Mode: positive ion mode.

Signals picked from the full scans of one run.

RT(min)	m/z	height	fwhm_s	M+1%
0.70	640.889	5.6e2	3	-
0.70	182.966	5.5e2	5	-
0.70	638.893	4.9e2	4	-
0.70	639.894	4.0e2	4	-
0.70	413.886	2.6e2	3	-
0.70	384.934	2.3e2	4	-
0.70	128.023	2.2e2	5	-
0.70	268.955	2.1e2	4	-
0.70	202.979	1.5e2	4	-
0.71	110.000	1.1e3	4	-
0.71	223.993	6.5e2	4	-
0.71	200.978	4.8e2	5	-
0.71	641.888	4.4e2	3	65
0.71	213.921	4.0e2	4	-
0.71	671.851	3.9e2	4	-
0.71	111.011	3.6e2	5	-
0.71	669.847	3.6e2	4	-
0.71	140.965	3.5e2	5	-
0.71	254.949	3.4e2	4	-
0.71	670.849	3.1e2	4	-
0.71	672.845	2.6e2	4	-
0.71	225.993	2.3e2	4	-
0.71	224.997	2.2e2	4	-
0.71	184.967	2.2e2	5	-
0.71	114.990	2.0e2	4	-
0.71	643.873	2.0e2	3	-
0.71	201.980	1.5e2	5	-
0.71	700.806	1.5e2	3	-
0.71	410.931	1.4e2	4	-
0.72	112.008	3.8e2	5	-
0.72	151.041	1.7e2	4	-
0.72	183.970	1.7e2	3	-
0.73	414.894	1.6e2	3	-
0.73	112.970	1.3e2	4	-
0.75	320.871	1.2e3	2	20
0.76	236.912	2.8e2	2	-
0.76	472.820	2.2e2	2	-
0.77	358.844	2.0e2	4	-
0.78	274.879	7.1e2	3	-
0.78	542.738	6.7e2	3	-
0.78	458.775	6.4e2	2	-
0.78	526.763	5.1e2	3	-
0.78	442.805	4.3e2	3	-
0.78	544.737	3.8e2	3	-
0.78	190.919	2.5e2	3	-
0.78	444.804	2.1e2	2	-
0.79	290.849	3.9e3	3	-
0.79	206.886	2.2e3	2	-
0.79	208.891	6.6e2	3	-
0.80	122.926	1.5e3	4	-
0.80	292.852	1.3e3	3	-
0.80	124.927	2.7e2	3	-
0.80	294.854	1.6e2	3	-
0.82	175.125	6.5e2	3	-
0.83	185.039	1.4e3	2	-
0.83	105.113	1.4e2	3	-
0.84	174.900	2.5e2	4	-
0.84	184.079	2.2e2	3	-
0.84	310.833	1.9e2	3	-
0.84	446.765	1.8e2	3	-
0.85	147.079	7.9e2	4	-
0.85	130.048	7.7e2	4	-
0.85	258.117	2.7e2	3	-
0.85	148.061	9.1e2	6	-
0.85	104.070	4.1e2	3	-
0.85	102.055	2.0e2	4	-
0.87	219.032	3.1e2	3	-
0.88	104.106	3.1e2	4	-
0.89	455.117	2.2e3	2	-
0.89	456.126	4.3e2	2	-
0.90	247.054	2.2e2	3	-
0.92	543.138	1.3e3	4	22
0.92	325.115	1.0e3	3	-
0.92	335.069	6.4e2	2	-
0.92	276.124	5.6e2	4	-
0.92	127.041	4.1e2	3	-
0.92	705.194	4.0e2	3	36
0.92	116.072	3.2e2	4	-
0.92	123.058	2.5e2	2	-
0.92	685.257	2.1e2	2	-
0.92	161.097	2.1e2	3	-
0.93	348.073	1.4e3	3	17
0.93	145.055	2.7e2	4	-
0.93	503.216	2.3e2	3	-
0.94	279.055	1.7e2	3	-
0.94	261.050	1.5e2	9	-
0.94	783.224	1.4e2	4	-
0.95	381.066	4.6e3	10	-
0.95	382.087	1.2e3	9	-
0.95	365.110	9.7e2	10	16
0.95	383.084	8.6e2	10	18
0.95	490.187	4.0e2	5	20
0.95	1066.341	1.4e2	5	-
0.95	613.166	1.3e2	3	-
0.96	723.208	7.3e2	4	23
0.96	460.209	6.2e2	3	-
0.96	263.021	6.1e2	14	-
0.96	118.088	3.3e2	4	-
0.98	242.995	3.4e2	2	-
0.98	859.141	1.7e2	7	-
0.99	277.039	2.8e2	7	-
1.00	517.015	1.8e2	3	21
1.17	382.087	1.9e2	9	-
1.31	118.088	2.5e2	3	-
1.32	484.122	5.0e2	2	-
1.33	364.073	1.8e2	3	-
1.41	150.062	2.3e2	5	-
1.41	133.035	1.4e2	6	-
1.49	169.018	2.0e2	4	-
1.50	242.998	2.0e2	4	-
1.51	139.006	1.7e2	4	-
1.52	129.022	1.9e2	4	-
1.53	337.092	1.6e2	3	18
1.75	123.046	3.5e2	13	-
1.80	643.182	6.4e2	3	27
1.80	322.088	5.9e2	3	32
1.82	332.142	3.6e2	3	-
1.82	330.072	1.4e2	4	-
1.87	613.168	1.6e3	3	27
1.87	182.084	7.2e2	6	15
1.87	165.058	5.2e2	13	-
1.87	484.125	3.4e2	4	-
1.87	307.590	3.1e2	3	-
1.87	136.077	3.1e2	4	-
1.87	130.054	1.7e2	4	-
1.87	101.025	1.7e2	6	-
1.87	538.137	1.3e2	2	-
1.88	307.082	9.4e2	2	24
1.88	101.022	1.6e2	5	-
1.94	348.078	4.2e2	4	20
1.94	132.103	4.0e2	3	9
1.97	136.063	6.5e2	3	-
1.97	269.114	6.4e2	4	-
2.03	132.100	6.8e2	3	-
2.04	152.060	1.9e2	3	-
2.11	346.116	2.1e2	4	-
2.16	229.160	1.9e2	8	-
2.54	167.095	1.9e2	4	-
2.54	121.088	1.3e2	4	-
2.60	434.169	1.5e2	7	-
2.63	384.124	2.4e2	3	-
2.69	422.166	1.4e2	7	-
2.70	220.122	6.3e2	3	-
2.70	422.172	1.8e2	4	-
2.77	404.156	4.0e2	3	-
2.77	308.097	3.3e2	4	-
2.77	219.056	1.4e2	4	-
2.84	219.058	1.6e2	4	-
2.91	474.180	9.7e2	3	-
2.93	319.145	1.5e2	3	-
3.02	298.107	1.5e2	4	-
3.09	235.152	2.3e2	3	-
3.11	229.160	1.3e2	6	-
3.13	448.198	1.2e3	4	27
3.18	188.072	7.7e2	3	-
3.18	205.103	3.6e2	3	-
3.21	307.174	2.8e2	3	-
3.22	406.143	1.6e2	3	-
3.25	561.250	5.7e2	3	-
3.28	359.234	1.6e2	2	-
3.33	231.178	3.9e2	3	-
3.34	757.233	1.9e2	3	-
3.46	787.248	2.4e2	3	-
3.50	611.168	3.2e2	5	-
3.51	611.176	2.4e2	4	-
3.55	438.193	2.2e2	4	-
3.55	347.141	2.0e2	3	-
3.58	436.183	2.0e2	7	-
3.59	582.161	3.4e3	4	24
3.59	1161.319	6.6e2	3	58
3.59	580.145	2.8e2	4	-
3.59	1741.373	2.1e2	2	-
3.60	563.147	3.1e2	3	-
3.62	438.194	2.5e2	3	-
3.64	177.060	1.9e2	2	-
3.65	467.124	2.3e2	3	-
3.66	449.117	2.8e2	4	-
3.70	401.169	2.0e2	2	-
3.75	408.188	4.0e2	3	-
3.76	596.186	1.4e2	5	-
3.77	595.174	5.4e2	3	-
3.80	582.162	3.2e3	7	25
3.80	613.150	2.1e2	6	-
3.81	580.151	2.8e2	7	-
3.83	406.172	5.2e2	9	21
3.84	408.182	5.6e2	4	-
3.85	408.189	5.0e2	4	-
3.85	1161.317	4.6e2	5	-
3.85	245.193	3.1e2	3	-
3.85	584.161	2.1e2	3	-
3.86	563.148	3.6e2	6	-
3.86	422.165	1.7e2	2	-
3.88	566.165	2.9e3	3	23
3.88	547.154	3.3e2	4	35
3.92	612.173	6.3e3	4	22
3.92	1221.344	5.9e2	3	56
3.92	1831.362	2.8e2	3	-
3.92	450.112	1.7e2	4	-
3.92	665.093	1.4e2	5	-
3.93	449.116	6.5e2	4	-
